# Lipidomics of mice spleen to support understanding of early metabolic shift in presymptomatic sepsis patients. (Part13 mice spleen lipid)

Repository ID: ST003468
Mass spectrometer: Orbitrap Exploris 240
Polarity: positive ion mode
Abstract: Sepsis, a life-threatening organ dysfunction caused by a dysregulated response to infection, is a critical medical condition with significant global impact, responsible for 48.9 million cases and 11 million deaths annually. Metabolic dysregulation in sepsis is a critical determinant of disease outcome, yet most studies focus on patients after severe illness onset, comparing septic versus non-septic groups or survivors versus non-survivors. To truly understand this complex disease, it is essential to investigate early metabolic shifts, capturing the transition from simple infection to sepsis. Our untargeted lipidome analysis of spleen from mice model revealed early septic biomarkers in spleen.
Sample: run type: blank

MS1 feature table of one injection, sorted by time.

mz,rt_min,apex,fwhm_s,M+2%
695.522,8.19,5.7e4,15,-
806.092,8.19,5.1e4,11,-
838.569,8.20,1.2e5,9,-
757.626,8.20,9.5e4,9,-
721.207,8.20,7.8e4,7,-
751.602,8.20,7.7e4,7,-
675.508,8.20,7.2e4,6,-
823.102,8.20,7.2e4,5,-
912.586,8.20,7.1e4,7,-
300.916,8.20,6.8e4,11,-
973.541,8.20,5.9e4,5,-
515.398,8.20,5.8e4,8,-
821.592,8.20,5.3e4,7,-
595.873,8.20,5.2e4,18,-
753.685,8.21,1.6e5,9,-
791.567,8.21,1.4e5,9,-
864.641,8.21,9.5e4,7,-
663.167,8.21,6.2e4,12,-
371.227,8.21,5.9e4,9,-
847.619,8.21,5.1e4,20,-
820.600,8.21,4.7e4,10,-
306.872,8.21,4.7e4,17,-
203.086,8.22,1.3e5,12,-
469.797,8.22,6.3e4,9,-
731.534,8.22,6.0e4,10,-
798.594,8.22,5.2e4,7,-
379.305,8.22,4.9e4,28,-
789.482,8.22,4.9e4,16,-
733.549,8.23,5.5e4,7,-
789.078,8.23,4.8e4,8,-
645.400,8.24,4.9e4,22,-
781.580,8.25,8.4e4,14,-
659.481,8.25,6.5e4,11,-
813.428,8.26,6.5e4,5,-
734.525,8.26,5.2e4,10,-
680.480,8.27,1.2e5,8,-
737.543,8.27,8.1e4,9,-
806.593,8.29,4.9e4,11,-
743.545,8.33,5.4e4,15,-
759.900,8.33,5.3e4,23,-
791.588,8.42,4.9e4,36,-
788.232,8.44,5.2e4,8,-
266.927,8.45,5.5e4,435,-
781.742,8.47,4.9e4,8,-
879.155,8.62,5.2e4,28,-
818.593,8.63,5.2e4,19,-
878.905,8.70,5.3e4,18,-
817.609,8.79,4.8e4,84,-
733.549,8.82,5.3e4,16,-
654.211,8.97,7.0e4,21,-
718.534,8.98,5.0e4,13,-
893.665,9.03,4.7e4,54,-
908.176,9.11,4.6e4,17,-
744.261,9.17,8.4e4,8,-
677.335,9.17,4.9e4,9,-
655.212,9.17,4.7e4,12,-
1195.821,9.19,5.3e4,40,-
789.577,9.20,8.1e4,7,-
527.403,9.20,5.0e4,47,-
272.876,9.23,7.0e4,665,-
511.355,9.26,7.0e4,7,-
1194.817,9.37,6.0e4,47,-
818.594,9.39,5.0e4,15,-
835.220,9.40,7.5e4,10,-
834.220,9.42,7.6e4,11,-
776.572,9.43,5.3e4,61,-
682.180,9.53,6.1e4,5,-
818.279,9.54,2.1e5,9,57
690.264,9.54,1.3e5,9,-
674.290,9.56,4.8e4,9,-
662.498,9.58,4.7e4,17,-
788.232,9.61,2.2e5,9,59
922.686,9.61,5.5e4,31,-
741.959,9.64,4.9e4,10,-
820.602,9.66,4.8e4,23,-
835.220,9.84,1.1e5,9,-
836.219,9.84,9.8e4,9,-
770.564,9.89,4.9e4,4,-
779.248,9.94,5.9e4,13,-
937.198,9.97,5.8e4,13,-
716.520,9.98,4.6e4,10,-
753.563,10.05,5.7e4,10,-
820.602,10.06,4.7e4,7,-
834.220,10.07,2.2e5,21,63
798.263,10.07,5.2e4,46,-
749.548,10.09,6.5e4,6,-
720.874,10.09,6.2e4,18,-
778.581,10.12,5.8e4,18,-
739.886,10.13,5.1e4,6,-
743.545,10.14,5.3e4,7,-
838.218,10.17,4.7e4,21,-
529.332,10.20,5.1e4,12,-
759.902,10.21,5.3e4,16,-
730.533,10.22,5.0e4,48,-
762.560,10.24,5.0e4,35,-
356.849,10.25,4.6e4,123,-
687.506,10.26,5.4e4,9,-
733.548,10.28,5.3e4,19,-
839.623,10.32,7.7e4,5,-
681.845,10.37,4.6e4,49,-
